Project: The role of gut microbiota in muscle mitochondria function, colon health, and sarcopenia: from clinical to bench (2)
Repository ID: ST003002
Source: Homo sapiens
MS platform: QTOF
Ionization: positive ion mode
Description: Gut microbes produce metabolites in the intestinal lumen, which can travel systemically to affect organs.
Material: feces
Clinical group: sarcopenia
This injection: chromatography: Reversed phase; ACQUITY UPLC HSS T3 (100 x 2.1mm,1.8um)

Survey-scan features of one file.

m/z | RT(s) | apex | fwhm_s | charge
81.1 | 243 | 4.3e2 | 2 | -
237.1 | 243 | 4.1e2 | 8 | -
365.2 | 243 | 2.9e2 | 6 | -
292.2 | 243 | 2.8e2 | 3 | -
226.1 | 243 | 6.9e2 | 4 | -
597.3 | 243 | 5.1e2 | 7 | -
248.1 | 243 | 4.8e2 | 2 | -
212.1 | 243 | 3.8e2 | 6 | -
225.1 | 243 | 3.8e2 | 8 | -
165.1 | 243 | 2.8e2 | 8 | -
163.1 | 243 | 2.6e2 | 7 | -
276.2 | 244 | 5.4e2 | 3 | -
91.1 | 244 | 3.0e2 | 4 | -
789.4 | 244 | 2.2e3 | 3 | 1
562.8 | 244 | 1.8e3 | 4 | -
565.3 | 244 | 1.7e3 | 4 | -
401.3 | 244 | 1.5e3 | 3 | -
403.7 | 244 | 1.5e3 | 3 | -
338.1 | 244 | 1.1e3 | 3 | -
404.2 | 244 | 7.2e2 | 2 | -
401.8 | 244 | 6.4e2 | 2 | -
244.0 | 244 | 6.0e2 | 4 | -
406.2 | 244 | 5.8e2 | 2 | -
176.1 | 244 | 5.1e2 | 3 | -
572.8 | 244 | 4.7e2 | 5 | -
567.8 | 244 | 4.7e2 | 4 | -
307.2 | 244 | 4.6e2 | 5 | -
805.4 | 244 | 4.4e2 | 2 | -
95.1 | 244 | 3.9e2 | 6 | -
482.3 | 244 | 3.5e2 | 3 | -
484.8 | 244 | 2.6e2 | 2 | -
427.2 | 245 | 1.3e3 | 3 | 1
367.2 | 245 | 1.3e3 | 5 | -
222.1 | 245 | 9.2e2 | 4 | -
567.3 | 245 | 7.5e2 | 5 | -
322.1 | 245 | 7.0e2 | 6 | -
509.3 | 245 | 6.8e2 | 2 | -
206.1 | 245 | 5.6e2 | 3 | -
279.2 | 245 | 4.9e2 | 24 | -
349.1 | 245 | 4.8e2 | 2 | -
291.1 | 245 | 4.5e2 | 2 | -
293.1 | 245 | 4.2e2 | 13 | -
130.1 | 245 | 3.4e2 | 8 | -
263.1 | 245 | 3.2e2 | 11 | -
388.2 | 245 | 1.4e3 | 6 | -
389.2 | 245 | 6.0e2 | 4 | -
94.0 | 245 | 4.4e2 | 39 | -
239.2 | 245 | 4.2e2 | 12 | -
607.4 | 245 | 3.8e2 | 3 | -
443.3 | 246 | 2.0e3 | 3 | -
873.5 | 246 | 1.9e3 | 3 | 1
445.8 | 246 | 1.8e3 | 3 | -
443.8 | 246 | 7.6e2 | 2 | -
446.3 | 246 | 7.6e2 | 2 | -
361.2 | 246 | 6.3e2 | 5 | -
448.2 | 246 | 5.7e2 | 3 | -
204.1 | 246 | 4.6e2 | 2 | -
274.2 | 246 | 4.0e2 | 3 | -
81.1 | 246 | 4.0e2 | 4 | -
195.1 | 246 | 3.0e2 | 8 | -
205.1 | 246 | 3.0e2 | 6 | -
391.2 | 246 | 1.1e3 | 3 | -
375.1 | 246 | 7.3e2 | 5 | -
212.1 | 246 | 7.2e2 | 4 | -
269.1 | 246 | 4.8e2 | 8 | -
369.2 | 247 | 1.7e3 | 3 | -
597.3 | 247 | 6.1e2 | 2 | -
341.2 | 247 | 4.4e2 | 6 | -
193.1 | 247 | 4.0e2 | 3 | -
594.8 | 247 | 8.2e2 | 4 | -
109.1 | 247 | 7.6e2 | 2 | -
595.3 | 247 | 5.3e2 | 4 | -
253.1 | 247 | 4.9e2 | 17 | -
331.1 | 247 | 4.0e2 | 4 | -
578.3 | 247 | 2.9e2 | 2 | -
589.3 | 248 | 9.4e2 | 4 | -
589.8 | 248 | 6.7e2 | 4 | -
504.3 | 248 | 5.7e2 | 2 | -
506.8 | 248 | 5.4e2 | 2 | -
575.8 | 248 | 4.7e2 | 3 | -
297.2 | 248 | 4.3e2 | 10 | -
285.1 | 248 | 3.5e2 | 2 | -
631.4 | 248 | 1.3e3 | 3 | -
833.5 | 248 | 1.2e3 | 2 | 1
423.3 | 248 | 1.2e3 | 3 | -
425.8 | 248 | 1.0e3 | 2 | -
360.2 | 248 | 7.5e2 | 5 | -
426.3 | 248 | 5.0e2 | 2 | -
423.8 | 248 | 4.5e2 | 2 | -
237.1 | 248 | 3.9e2 | 4 | -
227.1 | 248 | 3.5e2 | 4 | -
695.3 | 249 | 5.1e2 | 3 | -
741.4 | 249 | 1.6e3 | 2 | -
719.4 | 249 | 1.0e3 | 2 | -
103.0 | 249 | 2.7e2 | 2 | -
467.8 | 250 | 1.5e3 | 3 | -
465.3 | 250 | 1.5e3 | 3 | -
240.1 | 250 | 1.3e3 | 6 | -
765.4 | 250 | 1.3e3 | 2 | -
917.5 | 250 | 1.3e3 | 2 | 1
421.2 | 250 | 8.8e2 | 6 | -
617.3 | 250 | 5.6e2 | 3 | -
468.3 | 250 | 5.4e2 | 2 | -
619.3 | 250 | 5.0e2 | 4 | -
353.2 | 250 | 1.4e3 | 3 | -
465.8 | 250 | 6.8e2 | 3 | -
491.3 | 250 | 5.0e2 | 2 | -
598.4 | 250 | 2.6e2 | 2 | -
185.1 | 251 | 9.8e2 | 28 | -
257.0 | 251 | 8.2e2 | 16 | -
611.8 | 251 | 7.6e2 | 4 | -
323.2 | 251 | 3.9e2 | 16 | -
597.8 | 251 | 3.5e2 | 5 | -
276.2 | 251 | 2.9e2 | 2 | -
181.0 | 251 | 9.6e2 | 15 | -
616.8 | 251 | 9.4e2 | 4 | -
528.8 | 251 | 5.4e2 | 2 | -
279.1 | 251 | 3.9e2 | 7 | -
105.0 | 251 | 3.2e2 | 9 | -
526.3 | 252 | 6.6e2 | 3 | -
369.2 | 252 | 6.3e2 | 4 | -
445.8 | 252 | 6.0e2 | 2 | -
448.3 | 252 | 4.3e2 | 3 | -
81.1 | 252 | 3.8e2 | 11 | -
195.1 | 252 | 3.8e2 | 5 | -
175.0 | 252 | 2.7e2 | 8 | -
872.5 | 252 | 1.8e3 | 3 | 1
445.3 | 252 | 1.2e3 | 3 | -
447.8 | 252 | 8.3e2 | 3 | -
877.5 | 252 | 7.5e2 | 2 | -
633.3 | 253 | 1.7e3 | 5 | 1
489.8 | 253 | 1.2e3 | 2 | -
638.8 | 253 | 8.9e2 | 5 | -
961.5 | 253 | 6.6e2 | 2 | -
641.3 | 253 | 5.5e2 | 6 | -
487.8 | 253 | 5.1e2 | 2 | -
72.9 | 253 | 3.2e2 | 8 | -
267.1 | 253 | 2.5e2 | 4 | -
956.6 | 254 | 1.5e3 | 3 | 1
487.3 | 254 | 1.4e3 | 2 | -
633.8 | 254 | 8.3e2 | 6 | -
490.3 | 254 | 6.7e2 | 3 | -
253.1 | 254 | 5.1e2 | 14 | -
339.2 | 254 | 4.5e2 | 8 | -
492.2 | 254 | 3.3e2 | 5 | -
381.2 | 254 | 1.2e3 | 3 | -
194.1 | 254 | 1.2e3 | 6 | -
548.3 | 254 | 7.3e2 | 3 | -
550.8 | 254 | 6.8e2 | 2 | -
548.8 | 254 | 5.0e2 | 2 | -
237.1 | 254 | 4.1e2 | 10 | -
311.1 | 254 | 2.9e2 | 2 | -
331.2 | 255 | 8.5e2 | 3 | -
525.2 | 255 | 7.4e2 | 3 | -
299.1 | 255 | 7.2e2 | 2 | -
184.1 | 255 | 6.8e2 | 3 | -
166.1 | 255 | 4.1e2 | 2 | -
367.2 | 255 | 3.4e2 | 3 | -
95.1 | 255 | 3.2e2 | 4 | -
212.1 | 255 | 3.0e2 | 6 | -
335.2 | 255 | 9.2e2 | 3 | -
211.1 | 255 | 8.8e2 | 3 | -
309.2 | 255 | 8.7e2 | 5 | -
317.2 | 255 | 8.0e2 | 3 | -
641.4 | 255 | 7.8e2 | 7 | -
663.3 | 255 | 5.8e2 | 4 | -
635.3 | 255 | 5.4e2 | 7 | -
195.1 | 255 | 3.7e2 | 2 | -
667.3 | 256 | 1.7e3 | 3 | 1
353.2 | 256 | 1.4e3 | 2 | -
565.3 | 256 | 8.8e2 | 3 | -
467.3 | 256 | 8.4e2 | 3 | -
661.4 | 256 | 7.7e2 | 5 | -
469.8 | 256 | 5.7e2 | 2 | -
266.1 | 256 | 5.5e2 | 2 | -
375.2 | 256 | 4.2e2 | 2 | -
279.2 | 256 | 3.3e2 | 5 | -
655.4 | 256 | 1.7e3 | 4 | 1
660.9 | 256 | 1.2e3 | 3 | 1
655.9 | 256 | 1.1e3 | 4 | -
916.6 | 256 | 1.0e3 | 2 | -
141.0 | 256 | 7.4e2 | 3 | -
183.1 | 256 | 6.0e2 | 2 | -
223.0 | 256 | 4.7e2 | 2 | -
921.5 | 256 | 4.6e2 | 2 | -
126.1 | 256 | 4.5e2 | 4 | -
348.2 | 256 | 4.1e2 | 2 | -
430.1 | 256 | 3.6e2 | 2 | -
663.9 | 256 | 3.6e2 | 4 | -
509.3 | 257 | 9.4e2 | 2 | -
334.2 | 257 | 9.2e2 | 3 | -
511.8 | 257 | 8.6e2 | 2 | -
1000.6 | 257 | 7.8e2 | 2 | -
512.3 | 257 | 5.0e2 | 2 | -
573.3 | 257 | 3.5e2 | 2 | -
407.2 | 257 | 3.3e2 | 3 | -
570.4 | 257 | 7.5e2 | 3 | -
572.8 | 257 | 6.4e2 | 2 | -
351.2 | 258 | 6.9e2 | 5 | -
787.4 | 258 | 5.4e2 | 2 | -
